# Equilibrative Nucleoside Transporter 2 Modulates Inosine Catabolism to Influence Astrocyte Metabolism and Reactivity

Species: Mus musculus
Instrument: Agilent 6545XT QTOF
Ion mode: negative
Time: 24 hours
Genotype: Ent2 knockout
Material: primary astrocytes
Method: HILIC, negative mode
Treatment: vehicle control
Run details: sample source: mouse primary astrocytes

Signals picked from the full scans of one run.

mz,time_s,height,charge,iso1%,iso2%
131.0,7,2.4e2,-,-,-
66.0,16,3.3e2,-,-,-
69.0,23,3.3e2,-,-,-
131.0,24,2.7e2,-,-,-
87.0,29,3.0e2,-,-,-
69.0,33,3.3e2,-,-,-
234.0,39,3.6e2,-,-,-
231.0,40,3.4e2,-,-,-
131.0,40,3.2e2,-,-,-
283.3,43,2.6e2,-,-,-
99.0,45,3.1e2,-,-,-
117.0,46,2.9e2,-,-,-
685.9,53,3.2e2,-,-,-
157.0,57,3.8e2,-,-,-
217.0,81,3.0e2,-,-,-
201.0,84,3.2e2,-,-,-
115.0,89,3.4e2,-,-,-
107.0,92,3.4e2,-,-,-
205.0,93,3.3e2,-,-,-
173.0,103,2.6e2,-,-,-
201.0,104,3.3e2,-,-,-
217.0,109,3.9e2,-,-,-
165.0,110,3.6e2,-,-,-
87.0,111,3.2e2,-,-,-
103.0,113,3.5e2,-,-,-
88.0,122,3.0e2,-,-,-
69.0,128,3.4e2,-,-,-
267.1,131,3.4e2,-,-,-
69.0,142,2.7e2,-,-,-
217.0,145,3.0e2,-,-,-
66.0,148,2.8e2,-,-,-
108.0,152,3.7e2,-,-,-
79.0,153,3.5e2,-,-,-
98.0,155,3.2e2,-,-,-
154.9,158,3.4e2,-,-,-
236.0,158,2.9e2,-,-,-
287.0,162,2.9e2,-,-,-
187.1,164,3.4e2,-,-,-
287.0,168,3.4e2,-,-,-
257.9,169,2.6e2,-,-,-
73.0,172,3.3e2,-,-,-
173.0,177,3.6e2,-,-,-
521.0,183,3.4e2,-,-,-
107.0,184,3.3e2,-,-,-
175.0,188,3.4e2,-,-,-
206.0,188,3.1e2,-,-,-
116.9,189,3.5e2,-,-,-
135.0,190,3.5e2,-,-,-
173.0,191,3.5e2,-,-,-
197.0,191,3.0e2,-,-,-
62.0,191,2.8e2,-,-,-
296.9,195,3.8e2,-,-,-
646.8,195,3.5e2,-,-,-
842.7,196,3.9e2,-,-,-
855.7,197,3.9e2,-,-,-
938.7,197,3.5e2,-,-,-
940.7,197,3.4e2,-,-,-
1022.7,197,3.2e2,-,-,-
903.7,197,3.4e2,1,90,-
592.8,197,2.6e2,-,-,-
1001.7,198,3.2e2,-,-,-
1031.7,199,2.7e2,-,-,-
932.7,199,3.1e2,-,-,-
1030.7,201,3.0e2,-,-,-
847.8,204,3.2e2,-,-,-
1059.7,205,3.7e2,1,85,-
651.9,205,3.0e2,-,-,-
991.8,206,3.8e2,-,-,-
1157.7,207,3.5e2,-,-,-
1108.7,207,3.2e2,-,-,-
1305.7,208,2.9e2,-,-,-
702.8,208,2.9e2,-,-,-
1255.7,209,3.5e2,1,103,-
1089.3,209,2.8e2,-,-,-
1432.7,210,2.8e2,-,-,-
750.8,210,2.6e2,-,-,-
1206.7,211,3.7e2,-,-,-
1040.3,212,3.3e2,-,-,-
1333.7,213,3.8e2,-,-,-
989.8,213,3.3e2,-,-,-
1090.8,213,2.9e2,-,-,-
1109.7,213,2.7e2,-,-,-
1158.7,213,3.2e2,-,-,-
702.8,214,2.9e2,-,-,-
1207.7,214,3.8e2,-,-,-
1332.7,214,3.5e2,-,-,-
1236.2,214,3.3e2,1,87,-
1138.3,214,2.8e2,1,94,-
1238.7,216,3.8e2,-,-,-
749.8,216,3.6e2,-,-,-
1286.7,216,2.7e2,-,-,-
1218.8,219,3.3e2,-,-,-
228.0,220,3.3e2,-,-,-
64.0,220,3.2e2,-,-,-
1160.7,220,3.0e2,-,-,-
1031.8,220,2.9e2,-,-,-
1220.8,221,3.2e2,-,-,-
1064.8,223,3.3e2,-,-,-
1099.0,224,3.8e2,-,-,-
1181.0,224,2.8e2,-,-,-
1247.0,224,3.5e2,-,-,-
1231.0,225,2.8e2,-,-,-
936.0,225,2.8e2,-,-,-
1165.0,225,3.7e2,-,-,-
591.0,226,3.8e2,-,-,-
662.9,229,3.1e2,-,-,-
638.9,229,3.5e2,-,-,-
580.9,229,3.4e2,-,-,-
217.0,230,3.4e2,-,-,-
482.9,230,2.3e2,-,-,-
334.9,232,3.0e2,-,-,-
318.9,234,3.2e2,-,-,-
308.1,245,2.4e2,-,-,-
168.0,248,3.9e2,-,-,-
197.0,248,3.4e2,-,-,-
154.9,251,3.1e2,-,-,-
195.1,254,3.5e2,-,-,-
421.1,258,3.2e2,-,-,-
173.0,258,2.8e2,-,-,-
97.0,261,3.4e2,-,-,-
261.1,262,3.2e2,-,-,-
217.0,262,3.0e2,-,-,-
154.9,265,3.6e2,-,-,-
220.9,266,2.7e2,-,-,-
443.1,270,3.1e2,-,-,-
457.0,271,3.6e2,-,-,-
315.1,273,3.1e2,-,-,-
61.0,275,3.7e2,-,-,-
181.1,281,3.6e2,-,-,-
272.1,287,3.7e2,-,-,-
61.0,288,3.9e2,-,-,-
136.9,295,3.1e2,-,-,-
116.9,299,3.4e2,-,-,-
136.9,306,3.4e2,-,-,-
176.9,309,3.8e2,-,-,-
99.9,309,3.7e2,-,-,-
78.0,311,3.9e2,-,-,-
547.1,314,3.5e2,-,-,-
199.0,317,3.7e2,-,-,-
87.0,317,3.5e2,-,-,-
66.0,320,3.5e2,-,-,-
259.0,324,3.7e2,-,-,-
250.0,329,3.5e2,-,-,-
80.0,330,3.8e2,-,-,-
255.2,332,3.2e2,-,-,-
205.0,332,2.6e2,-,-,-
73.0,338,3.9e2,-,-,-
255.2,338,3.0e2,-,-,-
155.0,340,2.8e2,-,-,-
193.0,343,3.0e2,-,-,-
96.0,344,2.8e2,-,-,-
67.0,345,3.8e2,-,-,-
336.0,345,3.1e2,-,-,-
296.0,347,3.8e2,-,-,-
155.0,348,3.7e2,-,-,-
373.0,349,3.3e2,-,-,-
165.0,351,3.4e2,-,-,-
435.1,352,2.9e2,-,-,-
641.9,353,3.4e2,-,-,-
417.1,367,2.3e2,-,-,-
197.0,368,3.7e2,-,-,-
62.0,368,3.4e2,-,-,-
234.0,368,3.1e2,-,-,-
520.9,370,3.0e2,-,-,-
504.9,371,3.1e2,-,-,-
669.1,374,3.7e2,-,-,-
143.0,375,3.4e2,-,-,-
192.0,381,3.6e2,-,-,-
435.1,381,2.8e2,-,-,-
99.9,385,3.5e2,-,-,-
232.9,386,3.1e2,-,-,-
99.9,391,3.2e2,-,-,-
164.0,391,3.2e2,-,-,-
195.9,396,2.8e2,-,-,-
417.1,400,2.5e2,-,-,-
80.9,414,3.0e2,-,-,-
156.9,416,3.5e2,-,-,-
272.9,416,3.1e2,-,-,-
179.0,417,2.6e2,-,-,-
99.9,419,2.9e2,-,-,-
179.0,421,2.8e2,-,-,-
195.9,425,3.9e2,-,-,-
199.0,430,3.2e2,-,-,-
156.9,435,2.6e2,-,-,-
417.1,436,3.5e2,-,-,-
199.0,439,2.9e2,-,-,-
179.0,440,3.1e2,-,-,-
99.9,441,2.8e2,-,-,-
295.0,442,3.1e2,-,-,-
80.9,445,3.2e2,-,-,-
257.0,445,2.6e2,-,-,-
272.9,447,3.4e2,-,-,-
189.0,449,3.0e2,-,-,-
295.0,451,3.1e2,-,-,-
199.0,453,3.1e2,-,-,-
164.0,453,3.7e2,-,-,-
80.9,454,3.4e2,-,-,-
179.0,454,3.3e2,-,-,-
991.4,457,2.9e2,-,-,-
1239.6,458,3.7e2,-,-,-
1239.4,458,3.5e2,-,-,-
1239.9,458,3.3e2,-,-,-
156.9,463,3.5e2,-,-,-
292.9,463,2.5e2,-,-,-
179.0,463,3.6e2,-,-,-
257.0,464,2.8e2,-,-,-
477.7,465,2.9e2,-,-,-
80.9,467,2.6e2,-,-,-
156.9,468,3.2e2,-,-,-
417.1,469,3.4e2,-,-,-
195.9,474,3.0e2,-,-,-
257.0,475,2.9e2,-,-,-
265.1,478,3.3e2,-,-,-
257.0,484,2.6e2,-,-,-
120.0,485,2.7e2,-,-,-
80.9,488,3.4e2,-,-,-
344.0,490,2.4e2,-,-,-
257.0,494,3.6e2,-,-,-
265.1,497,3.7e2,-,-,-
483.7,500,3.5e2,-,-,-
80.9,503,3.3e2,-,-,-
99.9,504,2.7e2,-,-,-
477.7,506,3.6e2,-,-,-
336.9,507,3.3e2,-,-,-
303.5,508,2.6e2,-,-,-
120.0,510,2.9e2,-,-,-
483.4,512,3.1e2,-,-,-
195.9,512,2.9e2,-,-,-
478.1,512,3.9e2,-,-,-
483.7,521,2.8e2,-,-,-
295.0,526,3.0e2,-,-,-
483.4,532,3.6e2,-,-,-
120.0,535,3.4e2,-,-,-
195.9,537,3.3e2,-,-,-
303.5,537,3.0e2,-,-,-
208.0,540,2.7e2,-,-,-
120.0,543,3.2e2,-,-,-
483.4,546,3.4e2,-,-,-
195.9,547,2.9e2,-,-,-
478.1,549,2.8e2,-,-,-
463.1,550,3.0e2,-,-,-
167.0,553,3.4e2,-,-,-
120.0,554,2.8e2,-,-,-
303.5,556,3.5e2,-,-,-
120.0,556,3.3e2,-,-,-
208.0,557,3.0e2,-,-,-
295.0,561,3.8e2,-,-,-
120.0,565,3.3e2,-,-,-
301.0,566,3.4e2,-,-,-
167.0,566,3.1e2,-,-,-
195.9,569,2.5e2,-,-,-
347.1,570,3.1e2,-,-,-
484.1,570,3.5e2,-,-,-
120.0,571,3.3e2,-,-,-
255.2,575,3.5e2,-,-,-
233.0,575,2.5e2,-,-,-
83.0,576,3.4e2,-,-,-
80.9,576,2.9e2,-,-,-
469.1,578,3.4e2,-,-,-
347.1,581,2.9e2,-,-,-
301.0,586,2.5e2,-,-,-
489.7,586,2.3e2,-,-,-
516.6,587,2.8e2,-,-,-
233.0,589,3.3e2,-,-,-
97.0,590,3.2e2,-,-,-
120.0,593,3.9e2,-,-,-
167.0,595,3.4e2,-,-,-
416.1,600,3.2e2,-,-,-
233.0,601,3.4e2,-,-,-
97.0,602,3.4e2,-,-,-
260.1,602,3.3e2,-,-,-
396.9,604,3.2e2,-,-,-
120.0,606,3.6e2,-,-,-
516.6,608,3.0e2,-,-,-
80.9,609,2.6e2,-,-,-
120.0,609,3.7e2,-,-,-
301.0,610,3.6e2,-,-,-
396.9,612,3.5e2,-,-,-
434.1,613,2.6e2,-,-,-
347.1,616,3.0e2,-,-,-
97.0,616,3.8e2,-,-,-
80.9,617,2.6e2,-,-,-
301.0,620,3.1e2,-,-,-
120.0,622,3.8e2,-,-,-
337.9,623,2.6e2,-,-,-
167.0,623,3.2e2,-,-,-
195.9,623,2.6e2,-,-,-
347.1,625,3.1e2,-,-,-
489.7,625,2.6e2,-,-,-
120.0,627,3.6e2,-,-,-
97.0,627,2.8e2,-,-,-
233.0,632,2.7e2,-,-,-
120.0,633,3.5e2,-,-,-
301.0,634,3.2e2,-,-,-
195.9,635,2.3e2,-,-,-
295.0,637,2.9e2,-,-,-
477.4,643,3.4e2,-,-,-
167.0,643,3.1e2,-,-,-
489.4,644,3.6e2,-,-,-
517.1,644,2.6e2,-,-,-
97.0,644,2.6e2,-,-,-
233.0,646,3.9e2,-,-,-
468.7,646,3.4e2,-,-,-
396.9,646,3.3e2,-,-,-
416.1,648,3.5e2,-,-,-
434.1,649,2.8e2,-,-,-
80.9,650,2.9e2,-,-,-
396.9,651,3.2e2,-,-,-
97.0,651,2.7e2,-,-,-
301.0,653,3.6e2,-,-,-
517.1,653,2.8e2,-,-,-
233.0,655,2.9e2,-,-,-
167.0,655,2.6e2,-,-,-
525.6,656,2.5e2,-,-,-
434.1,658,2.8e2,-,-,-
508.1,660,3.2e2,-,-,-
463.4,661,3.5e2,-,-,-
489.1,661,2.7e2,-,-,-
404.1,663,2.7e2,-,-,-
85.0,663,3.2e2,-,-,-
608.1,664,3.4e2,-,-,-
179.0,667,3.5e2,-,-,-
478.4,667,2.9e2,-,-,-
469.4,669,3.0e2,-,-,-
468.7,670,3.8e2,-,-,-
233.0,670,3.4e2,-,-,-
467.0,671,3.8e2,-,-,-
97.0,672,2.6e2,-,-,-
281.1,672,2.7e2,-,-,-
80.9,673,2.8e2,-,-,-
373.1,673,2.7e2,-,-,-
404.1,674,3.7e2,-,-,-
489.1,675,3.2e2,-,-,-
483.1,676,2.5e2,-,-,-
237.6,677,2.9e2,-,-,-
544.4,679,2.9e2,-,-,-
85.0,679,3.4e2,-,-,-
247.1,680,3.5e2,-,-,-
391.1,680,3.1e2,-,-,-
97.0,680,2.9e2,-,-,-
474.8,680,2.7e2,-,-,-
360.9,683,3.7e2,-,-,-
434.1,683,3.5e2,-,-,-
404.1,684,3.7e2,-,-,-
525.1,684,2.9e2,-,-,-
467.0,685,3.6e2,-,-,-
622.8,685,2.4e2,-,-,-
233.0,686,3.5e2,-,-,-
451.6,686,3.0e2,-,-,-
80.9,687,3.1e2,-,-,-
490.1,688,2.9e2,-,-,-
544.8,688,2.6e2,-,-,-
373.1,689,3.6e2,-,-,-
372.1,690,3.6e2,-,-,-
456.1,691,3.5e2,-,-,-
425.6,692,3.4e2,-,-,-
419.1,693,3.5e2,-,-,-
156.9,693,3.2e2,-,-,-
247.1,694,3.8e2,-,-,-
544.4,695,3.5e2,-,-,-
462.6,696,3.4e2,-,-,-
623.1,696,3.2e2,-,-,-
395.1,696,3.1e2,-,-,-
80.9,698,2.9e2,-,-,-
337.9,698,2.5e2,-,-,-
293.0,698,2.1e2,-,-,-
525.1,699,2.9e2,-,-,-
634.1,700,3.3e2,-,-,-
256.1,700,3.1e2,-,-,-
419.1,700,2.7e2,-,-,-
329.1,700,3.1e2,-,-,-
391.1,701,3.1e2,-,-,-
434.1,701,3.5e2,-,-,-
717.1,701,3.0e2,-,-,-
426.6,702,3.0e2,-,-,-
79.0,703,3.6e2,-,-,-
466.9,703,3.5e2,-,-,-
116.9,703,2.8e2,-,-,-
85.0,705,3.2e2,-,-,-
525.6,706,2.6e2,-,-,-
281.1,708,3.0e2,-,-,-
717.1,708,3.1e2,-,-,-
73.0,709,2.4e2,-,-,-
80.9,710,2.7e2,-,-,-
373.1,712,3.1e2,-,-,-
79.0,712,2.4e2,-,-,-
281.5,712,3.3e2,-,-,-
467.1,714,3.5e2,-,-,-
434.1,714,3.0e2,-,-,-
489.1,715,3.3e2,-,-,-
623.1,715,2.5e2,-,-,-
525.1,716,2.7e2,-,-,-
483.1,717,2.5e2,-,-,-
404.1,717,2.4e2,-,-,-
73.0,718,2.6e2,-,-,-
508.6,720,2.9e2,-,-,-
372.1,720,2.9e2,-,-,-
281.5,720,2.6e2,-,-,-
468.7,721,3.0e2,-,-,-
79.0,721,2.8e2,-,-,-
